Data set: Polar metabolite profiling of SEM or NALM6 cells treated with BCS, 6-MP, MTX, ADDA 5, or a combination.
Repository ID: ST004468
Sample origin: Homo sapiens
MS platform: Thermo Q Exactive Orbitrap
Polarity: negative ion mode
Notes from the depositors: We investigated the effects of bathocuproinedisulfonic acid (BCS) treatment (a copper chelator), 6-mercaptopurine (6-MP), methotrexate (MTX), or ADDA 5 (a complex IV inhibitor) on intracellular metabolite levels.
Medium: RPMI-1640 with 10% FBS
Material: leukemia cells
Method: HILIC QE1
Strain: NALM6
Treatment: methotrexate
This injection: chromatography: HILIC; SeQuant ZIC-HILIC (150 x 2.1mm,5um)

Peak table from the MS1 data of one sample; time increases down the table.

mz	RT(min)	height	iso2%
265.148	1.86	4.2e6	-
846.588	1.86	2.1e6	-
269.249	1.86	1.9e6	-
482.757	1.86	1.3e6	-
859.534	1.86	8.6e5	-
261.996	1.86	6.4e5	-
279.233	1.86	6.2e5	-
843.560	1.86	5.2e5	-
318.980	1.86	4.7e5	-
571.167	1.86	4.3e5	-
522.954	1.86	4.3e5	-
635.971	1.86	3.5e5	-
325.149	1.86	3.3e5	-
243.011	1.88	3.2e5	-
447.135	1.89	4.8e6	-
410.002	1.89	4.6e6	-
259.985	1.89	3.3e6	-
394.007	1.89	3.0e6	-
420.034	1.89	2.8e6	-
241.218	1.89	2.7e6	-
248.080	1.89	2.5e6	-
821.576	1.89	2.4e6	-
297.153	1.89	2.1e6	-
815.029	1.89	2.0e6	-
438.992	1.89	1.9e6	-
506.979	1.89	1.7e6	-
185.969	1.89	1.7e6	-
284.260	1.89	1.5e6	-
363.978	1.89	1.5e6	-
337.013	1.89	1.3e6	-
416.948	1.89	1.0e6	-
227.017	1.89	9.8e5	-
303.233	1.89	9.8e5	-
154.996	1.89	9.5e5	-
289.024	1.89	8.4e5	-
316.011	1.89	8.4e5	-
230.994	1.89	8.2e5	-
280.102	1.89	8.0e5	-
869.576	1.89	7.5e5	-
878.973	1.89	7.2e5	-
229.987	1.89	6.9e5	-
689.153	1.89	6.8e5	-
94.225	1.89	6.4e5	-
778.561	1.89	6.4e5	-
91.728	1.89	6.3e5	-
107.991	1.89	6.2e5	-
471.262	1.89	6.1e5	-
411.997	1.89	6.1e5	-
327.181	1.89	5.7e5	-
327.234	1.89	5.1e5	-
267.025	1.89	4.6e5	-
279.975	1.89	4.5e5	-
512.992	1.89	4.3e5	-
327.165	1.89	4.1e5	-
866.555	1.89	4.0e5	-
269.132	1.89	3.8e5	-
298.943	1.89	3.7e5	-
305.976	1.89	3.4e5	-
276.988	1.91	4.6e6	-
482.255	1.91	1.7e6	-
334.002	1.91	8.7e5	-
278.983	1.91	5.3e5	-
305.249	1.91	3.6e5	-
227.202	1.92	5.1e6	-
275.980	1.92	4.8e6	-
391.025	1.92	4.7e6	57
180.013	1.92	4.4e6	-
260.993	1.92	3.9e6	-
277.181	1.92	3.6e6	-
224.002	1.92	2.7e6	-
279.160	1.92	2.5e6	-
212.002	1.92	2.1e6	-
818.557	1.92	1.8e6	-
168.966	1.92	1.8e6	-
181.992	1.92	1.7e6	-
213.186	1.92	1.6e6	-
251.096	1.92	1.6e6	-
253.218	1.92	1.6e6	-
312.291	1.92	1.5e6	-
94.114	1.92	1.4e6	-
269.212	1.92	1.4e6	-
341.061	1.92	1.3e6	-
179.017	1.92	1.3e6	-
94.113	1.92	1.3e6	-
271.228	1.92	1.2e6	-
94.753	1.92	1.2e6	-
151.981	1.92	1.2e6	-
870.587	1.92	1.2e6	-
305.019	1.92	1.1e6	-
105.751	1.92	1.1e6	-
122.991	1.92	9.9e5	-
135.986	1.92	9.6e5	-
847.592	1.92	9.4e5	-
324.091	1.92	8.3e5	-
844.571	1.92	8.2e5	-
214.000	1.92	7.8e5	-
470.255	1.92	7.7e5	-
275.014	1.92	6.8e5	-
241.073	1.92	6.0e5	-
742.541	1.92	6.0e5	-
299.260	1.92	5.4e5	-
738.509	1.92	5.0e5	-
255.226	1.92	5.0e5	-
373.992	1.92	4.7e5	-
317.143	1.92	4.6e5	-
353.975	1.94	6.8e5	-
370.006	1.94	4.7e5	-
249.186	1.94	4.5e5	-
408.981	1.94	5.1e6	21
820.573	1.94	4.1e6	-
199.171	1.94	3.9e6	-
485.993	1.94	3.3e6	-
792.541	1.94	2.8e6	-
798.250	1.94	2.2e6	-
239.129	1.94	1.9e6	-
365.989	1.94	1.9e6	-
842.556	1.94	1.5e6	-
388.061	1.94	1.4e6	-
503.974	1.94	1.4e6	-
528.274	1.94	1.3e6	-
352.981	1.94	1.3e6	-
382.997	1.94	1.2e6	-
366.982	1.94	1.1e6	-
290.991	1.94	1.1e6	-
251.483	1.94	9.1e5	-
868.572	1.94	9.1e5	-
95.980	1.94	8.8e5	-
225.010	1.94	7.9e5	-
266.033	1.94	7.8e5	-
229.181	1.94	7.4e5	-
235.170	1.94	7.2e5	-
257.990	1.94	6.7e5	-
182.028	1.94	6.7e5	-
277.991	1.94	6.5e5	-
288.016	1.94	6.4e5	-
297.244	1.94	6.1e5	-
277.976	1.94	5.9e5	-
236.484	1.94	4.6e5	-
423.228	1.94	4.0e5	-
108.004	1.94	3.9e5	-
512.051	1.94	3.8e5	-
249.078	1.94	3.4e5	-
337.331	1.96	1.9e6	-
426.987	1.96	7.3e5	-
410.996	1.96	6.9e5	-
423.044	1.96	4.2e5	-
274.003	1.97	4.6e6	6
456.974	1.97	3.9e6	42
185.155	1.97	2.4e6	-
269.140	1.97	2.4e6	-
193.008	1.97	1.8e6	-
498.291	1.97	1.3e6	-
295.155	1.97	1.1e6	-
195.139	1.97	1.0e6	-
249.150	1.97	1.0e6	-
168.984	1.97	9.9e5	-
318.998	1.97	9.8e5	-
236.106	1.97	9.5e5	-
223.134	1.97	8.2e5	-
278.184	1.97	7.6e5	-
505.970	1.97	7.3e5	-
241.181	1.97	7.2e5	-
606.992	1.97	6.3e5	-
639.900	1.97	5.8e5	-
469.366	1.97	5.8e5	-
317.060	1.97	5.7e5	-
285.208	1.97	5.7e5	-
289.980	1.97	5.1e5	-
682.012	1.97	5.1e5	-
480.310	1.97	5.0e5	-
221.155	1.97	5.0e5	-
522.237	1.97	4.7e5	-
552.274	1.97	4.6e5	-
507.982	1.97	4.4e5	-
390.240	1.97	4.4e5	-
396.003	1.97	4.2e5	-
257.213	1.97	3.7e5	-
257.982	2.00	5.4e6	-
255.114	2.00	2.8e6	-
349.978	2.00	2.4e6	-
210.041	2.00	1.9e6	-
763.562	2.00	1.5e6	-
213.150	2.00	1.3e6	-
253.145	2.00	1.2e6	-
209.155	2.00	1.1e6	-
332.975	2.00	1.0e6	-
205.160	2.00	9.9e5	-
354.102	2.00	8.1e5	-
794.554	2.00	8.1e5	-
225.150	2.00	7.3e5	-
227.165	2.00	6.7e5	-
551.957	2.00	6.4e5	-
326.108	2.00	6.2e5	-
229.144	2.00	5.6e5	-
325.166	2.00	5.3e5	-
427.072	2.00	5.3e5	-
74.025	2.00	5.2e5	-
281.176	2.00	5.1e5	-
283.192	2.00	5.0e5	-
259.978	2.00	4.7e5	-
262.064	2.00	4.6e5	-
274.030	2.00	4.6e5	-
195.070	2.00	4.5e5	-
334.312	2.00	4.4e5	-
466.003	2.00	4.0e5	-
313.166	2.00	3.8e5	-
341.004	2.00	3.4e5	-
524.279	2.00	3.3e5	-
262.988	2.00	3.2e5	-
287.223	2.01	3.4e5	-
258.008	2.02	4.1e6	-
124.023	2.02	3.2e6	-
140.018	2.02	3.0e6	-
239.060	2.02	2.3e6	-
229.959	2.02	2.0e6	-
223.029	2.02	1.5e6	-
500.279	2.02	1.3e6	-
270.208	2.02	1.0e6	-
187.134	2.02	8.8e5	-
721.304	2.02	7.9e5	-
286.066	2.02	7.6e5	-
256.055	2.02	7.2e5	-
215.165	2.02	6.4e5	-
346.073	2.02	6.0e5	-
361.034	2.02	5.3e5	-
215.129	2.02	3.8e5	-
240.034	2.02	3.6e5	-
435.252	2.02	3.3e5	-
299.115	2.04	1.0e6	-
329.126	2.04	6.5e5	-
330.056	2.04	6.3e5	-
481.998	2.04	5.9e5	-
368.033	2.04	5.4e5	-
233.155	2.04	4.1e5	-
332.072	2.05	5.2e6	-
289.102	2.05	4.3e6	-
221.082	2.05	2.1e6	-
177.092	2.05	2.0e6	-
348.056	2.05	1.6e6	-
173.118	2.05	1.5e6	-
269.105	2.05	1.4e6	-
201.113	2.05	1.4e6	-
584.358	2.05	1.4e6	-
448.308	2.05	1.3e6	-
199.134	2.05	1.1e6	-
211.134	2.05	1.1e6	-
76.970	2.05	1.1e6	-
694.113	2.05	1.0e6	-
582.343	2.05	1.0e6	-
413.065	2.05	9.0e5	-
297.100	2.05	8.9e5	-
122.007	2.05	8.5e5	-
81.046	2.05	8.3e5	-
401.111	2.05	7.3e5	-
344.035	2.05	6.7e5	-
604.327	2.05	6.3e5	-
249.033	2.05	5.6e5	-
256.192	2.05	5.6e5	-
181.054	2.05	5.4e5	-
680.151	2.05	5.0e5	-
227.129	2.05	4.9e5	-
219.176	2.05	4.8e5	-
869.576	2.05	4.7e5	-
210.023	2.05	4.5e5	-
742.542	2.05	4.4e5	-
362.958	2.05	4.2e5	-
454.987	2.05	3.9e5	-
273.135	2.05	3.7e5	-
311.115	2.05	3.2e5	-
457.054	2.07	3.2e6	10
307.113	2.07	5.6e5	-
318.968	2.07	5.0e5	-
557.330	2.07	4.4e5	-
460.083	2.07	4.0e5	-
510.110	2.07	4.0e5	-
303.948	2.07	3.2e5	-
264.158	2.07	3.2e5	-
212.012	2.07	4.5e6	-
448.083	2.07	3.8e6	-
348.047	2.07	3.6e6	-
360.030	2.07	3.4e6	-
288.045	2.07	2.8e6	-
249.088	2.07	2.6e6	-
135.030	2.07	2.0e6	-
185.118	2.07	1.8e6	-
214.009	2.07	1.7e6	-
211.098	2.07	1.4e6	-
359.172	2.07	8.9e5	-
723.120	2.07	7.5e5	-
366.063	2.07	7.1e5	-
322.074	2.07	5.9e5	-
166.054	2.07	5.7e5	-
254.698	2.07	5.7e5	-
346.033	2.07	4.9e5	-
167.108	2.07	4.7e5	-
302.079	2.07	4.4e5	-
285.127	2.07	4.2e5	-
244.031	2.07	4.0e5	-
254.040	2.09	6.5e5	-
409.047	2.10	3.2e6	-
277.083	2.10	3.0e6	-
693.110	2.10	2.8e6	-
334.033	2.10	2.3e6	-
152.018	2.10	2.1e6	-
120.999	2.10	1.7e6	-
534.084	2.10	1.3e6	-
439.057	2.10	9.9e5	-
136.023	2.10	8.6e5	-
389.129	2.10	6.7e5	-
819.560	2.10	6.6e5	-
228.078	2.10	6.2e5	-
382.027	2.10	5.5e5	-
304.022	2.10	5.4e5	-
346.069	2.10	5.4e5	-
297.171	2.10	4.9e5	-
695.109	2.10	4.4e5	-
258.035	2.10	4.1e5	-
536.505	2.10	3.4e5	-
254.052	2.12	5.6e6	4
284.050	2.12	4.4e6	-
318.056	2.12	2.9e6	-
433.029	2.12	7.1e5	-
409.237	2.12	4.0e5	-
408.034	2.12	3.7e5	-
255.089	2.12	3.2e5	-
212.075	2.13	4.0e6	-
254.023	2.13	3.9e6	31
150.002	2.13	3.4e6	-
438.992	2.13	1.8e6	-
429.088	2.13	1.7e6	-
239.546	2.13	1.6e6	-
556.327	2.13	1.6e6	-
479.092	2.13	1.5e6	-
167.038	2.13	1.2e6	-
314.061	2.13	1.2e6	-
226.182	2.13	1.1e6	-
149.010	2.13	1.0e6	-
582.095	2.13	8.4e5	-
433.099	2.13	7.6e5	-
271.055	2.13	7.3e5	-
332.035	2.13	7.1e5	-
159.103	2.13	6.5e5	-
189.067	2.13	6.0e5	-
327.056	2.13	5.5e5	-
401.056	2.13	5.4e5	-
398.230	2.13	5.3e5	-
271.120	2.13	5.1e5	-
282.021	2.13	4.9e5	-
100.986	2.13	4.6e5	-
295.988	2.13	4.4e5	-
267.048	2.13	4.2e5	-
338.022	2.13	3.5e5	-
435.034	2.13	3.3e5	-
459.975	2.13	3.2e5	-
393.982	2.15	1.8e6	-
392.056	2.15	1.1e6	-
425.042	2.15	5.6e5	-
197.996	2.15	5.0e6	-
362.046	2.15	4.3e6	3
171.103	2.15	4.0e6	-
260.050	2.15	2.9e6	-
279.045	2.15	2.8e6	-
304.040	2.15	2.3e6	-
366.023	2.15	2.3e6	10
177.067	2.15	2.1e6	-
199.994	2.15	1.5e6	-
527.035	2.15	1.5e6	-
154.006	2.15	1.4e6	-
224.039	2.15	1.2e6	-
170.986	2.15	1.2e6	-
153.092	2.15	7.9e5	-
296.024	2.15	6.9e5	-
443.038	2.15	6.5e5	-
166.041	2.15	6.4e5	-
240.078	2.15	5.9e5	-
670.093	2.15	5.7e5	-
265.084	2.15	5.4e5	-
258.171	2.15	5.2e5	-
557.046	2.15	5.1e5	-
117.019	2.15	4.8e5	-
213.114	2.15	4.7e5	-
255.985	2.15	4.5e5	-
535.088	2.15	4.4e5	-
75.009	2.15	4.4e5	-
111.009	2.15	3.7e5	-
371.046	2.15	3.6e5	-
245.140	2.15	3.6e5	-
561.970	2.15	3.5e5	-
255.061	2.17	1.7e6	-
321.073	2.17	8.1e5	-
241.085	2.17	7.7e5	-
348.001	2.17	7.0e5	-
543.030	2.17	5.9e5	-
390.041	2.17	5.9e5	-
312.055	2.17	5.7e5	-
328.040	2.17	5.3e5	-
289.933	2.17	5.2e5	-
614.121	2.17	4.3e5	-
408.049	2.17	3.6e5	-
285.995	2.17	3.2e5	-
